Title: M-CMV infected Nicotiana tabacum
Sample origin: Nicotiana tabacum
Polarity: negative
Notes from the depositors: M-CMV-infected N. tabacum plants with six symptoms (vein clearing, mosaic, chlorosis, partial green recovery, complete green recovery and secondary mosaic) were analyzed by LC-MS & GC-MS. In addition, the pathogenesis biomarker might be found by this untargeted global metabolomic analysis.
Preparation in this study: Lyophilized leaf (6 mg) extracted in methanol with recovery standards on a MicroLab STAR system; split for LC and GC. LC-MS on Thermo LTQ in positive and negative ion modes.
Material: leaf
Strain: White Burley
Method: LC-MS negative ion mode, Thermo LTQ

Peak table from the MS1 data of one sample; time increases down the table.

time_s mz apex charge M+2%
327 322.4 2.2e3 - -
327 585.4 1.6e3 - -
327 995.6 1.3e3 - -
327 654.5 4.1e3 - -
327 539.5 3.9e3 1 -
327 709.0 3.8e3 - -
327 723.8 3.8e3 - -
327 754.4 3.4e3 - -
327 803.5 3.1e3 - -
327 980.8 2.6e3 - -
327 371.1 2.5e3 - -
327 609.7 2.5e3 - -
327 668.7 2.3e3 - -
327 392.9 2.3e3 - -
327 808.7 1.6e3 - -
327 521.5 1.4e3 - -
327 617.5 1.3e3 - -
327 174.0 8.6e2 - -
328 262.4 4.4e3 - -
328 858.7 4.3e3 - -
328 697.7 4.0e3 - -
328 959.4 2.4e3 - -
328 234.3 1.6e3 - -
328 926.6 1.5e3 - -
328 384.3 1.2e3 - -
328 904.8 1.0e3 - -
328 440.7 1.0e3 - -
328 530.4 8.6e2 - -
328 982.4 2.9e3 1 -
328 499.6 2.8e3 - -
328 956.2 2.2e3 - -
328 386.4 2.0e3 - -
328 633.6 1.6e3 - -
328 823.8 1.5e3 - -
328 838.9 1.4e3 - -
328 610.4 1.4e3 - -
328 824.6 1.4e3 - -
328 782.5 1.3e3 - -
328 780.8 9.3e2 - -
328 689.6 9.3e2 - -
